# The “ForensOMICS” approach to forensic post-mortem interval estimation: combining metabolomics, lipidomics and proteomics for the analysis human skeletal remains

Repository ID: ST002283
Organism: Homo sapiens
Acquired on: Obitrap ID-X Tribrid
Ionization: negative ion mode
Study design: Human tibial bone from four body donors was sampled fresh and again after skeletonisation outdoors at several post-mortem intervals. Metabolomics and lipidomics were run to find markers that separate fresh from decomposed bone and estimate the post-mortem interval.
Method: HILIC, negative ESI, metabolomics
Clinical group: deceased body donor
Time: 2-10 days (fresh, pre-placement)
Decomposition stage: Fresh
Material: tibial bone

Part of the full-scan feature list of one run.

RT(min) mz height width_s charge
2.86 441.279 5.3e4 11 -
2.86 804.568 4.9e4 26 -
2.86 729.611 4.7e4 5 -
2.86 722.490 4.7e4 9 -
2.86 764.536 4.2e4 22 -
2.87 657.455 2.3e5 9 -
2.87 405.302 1.5e5 9 -
2.87 681.455 1.5e5 11 -
2.87 828.589 1.1e5 8 -
2.87 834.579 9.9e4 11 -
2.87 478.327 9.7e4 6 -
2.87 723.465 9.3e4 11 -
2.87 580.529 9.1e4 4 -
2.87 780.567 9.0e4 11 -
2.87 467.300 8.7e4 8 -
2.87 545.367 8.1e4 7 -
2.87 751.533 8.0e4 8 1
2.87 684.269 7.6e4 6 -
2.87 397.087 7.1e4 8 -
2.87 467.372 6.6e4 5 -
2.87 859.589 6.3e4 9 -
2.87 705.456 5.9e4 10 -
2.87 740.536 5.9e4 11 -
2.87 686.428 5.7e4 11 -
2.87 671.471 5.7e4 6 -
2.87 751.496 5.3e4 7 -
2.87 749.518 5.2e4 12 -
2.87 540.365 4.8e4 10 -
2.87 752.256 4.7e4 4 -
2.87 765.476 4.6e4 11 -
2.87 577.409 4.6e4 4 -
2.87 591.364 4.5e4 9 -
2.87 713.477 4.3e4 12 -
2.88 853.600 2.4e5 9 1
2.88 403.287 2.3e5 11 1
2.88 569.336 2.2e5 13 -
2.88 503.339 2.1e5 4 -
2.88 905.593 1.9e5 6 1
2.88 691.534 1.4e5 8 -
2.88 753.474 1.3e5 7 1
2.88 705.492 1.3e5 7 1
2.88 616.282 1.3e5 6 -
2.88 506.323 1.3e5 4 -
2.88 697.448 1.1e5 10 -
2.88 743.492 1.0e5 9 -
2.88 777.549 1.0e5 15 -
2.88 861.606 9.8e4 11 1
2.88 895.648 9.3e4 5 -
2.88 921.736 9.1e4 5 -
2.88 708.473 9.1e4 13 -
2.88 805.621 8.2e4 12 -
2.88 863.584 7.8e4 15 -
2.88 869.594 7.6e4 9 -
2.88 1104.970 7.3e4 4 -
2.88 585.484 7.2e4 5 -
2.88 475.324 7.0e4 5 -
2.88 721.449 6.6e4 10 -
2.88 849.568 6.2e4 11 1
2.88 767.491 6.1e4 12 -
2.88 739.460 5.8e4 8 -
2.88 753.548 5.7e4 17 1
2.88 1005.681 5.6e4 11 -
2.88 671.431 5.6e4 12 -
2.88 584.390 5.5e4 4 -
2.88 747.529 5.5e4 10 -
2.88 877.560 5.4e4 9 -
2.88 819.558 5.3e4 14 -
2.88 684.424 5.3e4 10 -
2.88 757.468 5.2e4 10 1
2.88 359.261 5.1e4 9 -
2.88 736.505 4.9e4 9 -
2.88 530.358 4.9e4 3 -
2.88 961.658 4.8e4 5 -
2.88 625.260 4.5e4 12 -
2.88 923.502 4.4e4 5 -
2.89 481.329 2.0e5 11 1
2.89 725.481 1.7e5 8 -
2.89 511.174 1.6e5 13 1
2.89 439.282 1.2e5 10 -
2.89 729.505 1.1e5 11 -
2.89 591.461 9.7e4 9 1
2.89 397.305 8.5e4 4 -
2.89 618.384 8.3e4 7 -
2.89 644.400 8.1e4 6 -
2.89 547.179 6.9e4 6 -
2.89 725.519 6.7e4 12 -
2.89 793.543 6.4e4 11 -
2.89 747.465 6.0e4 7 -
2.89 646.422 5.7e4 4 -
2.89 783.486 5.4e4 5 1
2.89 1019.699 5.1e4 8 -
2.89 749.480 4.8e4 11 -
2.89 491.316 4.6e4 12 -
2.89 768.568 4.6e4 31 -
2.89 407.326 4.5e4 4 -
2.89 987.675 4.5e4 4 -
2.89 687.427 4.4e4 13 -
2.89 894.639 4.3e4 9 -
2.90 709.487 2.4e5 19 1
2.90 693.492 2.3e5 15 -
2.90 695.507 2.3e5 13 1
2.90 730.436 1.5e5 16 -
2.90 590.279 1.5e5 5 1
2.90 559.383 1.3e5 10 1
2.90 739.534 9.4e4 12 -
2.90 565.509 9.2e4 5 -
2.90 580.384 9.1e4 5 -
2.90 737.518 9.1e4 22 1
2.90 617.381 8.9e4 5 -
2.90 449.268 7.5e4 8 -
2.90 571.383 7.4e4 7 -
2.90 379.177 7.1e4 4 -
2.90 647.427 6.7e4 5 -
2.90 536.197 6.6e4 19 -
2.90 400.146 5.8e4 4 -
2.90 641.516 5.7e4 5 -
2.90 615.167 5.5e4 8 -
2.90 586.357 5.5e4 13 -
2.90 784.563 4.9e4 6 -
2.90 656.441 4.2e4 19 -
2.91 700.465 2.4e5 10 -
2.91 805.580 1.7e5 52 1
2.91 496.339 1.5e5 5 -
2.91 716.457 1.4e5 6 1
2.91 674.447 1.2e5 7 -
2.91 496.373 1.1e5 5 -
2.91 689.437 1.1e5 6 1
2.91 744.490 1.1e5 7 -
2.91 881.592 1.1e5 9 1
2.91 692.537 9.2e4 8 -
2.91 541.372 8.8e4 6 -
2.91 718.473 8.2e4 7 1
2.91 570.338 7.6e4 13 -
2.91 618.351 7.1e4 14 -
2.91 411.205 6.3e4 3 -
2.91 713.441 5.8e4 11 -
2.91 479.372 5.8e4 5 -
2.91 722.452 5.3e4 7 -
2.91 764.575 5.3e4 15 -
2.91 683.154 5.2e4 7 -
2.91 979.665 5.1e4 7 -
2.91 411.268 5.0e4 11 -
2.91 365.279 4.6e4 5 -
2.91 630.423 4.5e4 11 -
2.91 570.397 4.4e4 4 -
2.91 676.390 4.2e4 27 -
2.92 360.266 1.8e5 4 1
2.92 673.445 1.7e5 11 -
2.92 521.325 1.0e5 7 -
2.92 395.264 8.6e4 6 -
2.92 438.287 5.8e4 8 -
2.92 903.578 5.7e4 7 -
2.92 494.151 5.0e4 16 -
2.92 479.318 4.9e4 5 -
2.92 573.398 4.6e4 4 -
2.93 742.474 7.5e4 11 -
2.93 549.355 4.8e4 8 -
2.93 387.285 4.5e4 3 -
2.94 715.454 8.2e4 9 -
2.94 588.373 4.3e4 4 -
2.95 728.497 2.4e5 12 -
2.95 880.586 1.8e5 10 -
2.95 726.481 1.3e5 11 -
2.95 767.564 8.8e4 36 -
2.95 477.357 8.1e4 6 -
2.95 803.565 7.4e4 24 -
2.95 441.357 7.2e4 7 -
2.95 724.464 7.0e4 15 -
2.95 698.449 6.9e4 18 -
2.95 799.464 5.5e4 6 1
2.95 425.337 4.5e4 4 -
2.96 577.445 1.5e5 5 1
2.96 387.201 8.4e4 5 -
2.96 576.373 7.4e4 8 -
2.96 778.552 5.5e4 16 -
2.96 760.482 4.2e4 5 -
2.97 825.479 6.9e4 6 1
2.98 403.263 8.1e4 6 1
2.98 779.491 4.2e4 10 1
2.99 645.128 4.2e4 6 -
3.00 473.304 1.7e5 9 1
3.00 552.365 1.2e5 5 -
3.00 766.553 8.1e4 16 -
3.00 613.430 6.8e4 18 -
3.01 537.378 1.9e5 6 1
3.01 585.398 1.3e5 12 1
3.01 587.413 4.9e4 8 -
3.02 575.370 5.5e4 10 -
3.02 467.336 5.0e4 7 1
3.03 583.382 5.4e4 6 -
3.04 530.368 7.6e4 24 1
3.04 673.487 4.4e4 12 -
3.05 719.508 5.9e4 17 -
3.06 834.546 1.9e5 10 1
3.06 763.533 9.4e4 23 -
3.06 667.531 7.3e4 3 1
3.06 582.375 5.2e4 6 -
3.07 693.546 6.9e4 5 1
3.07 635.408 6.6e4 5 1
3.07 369.172 4.6e4 5 -
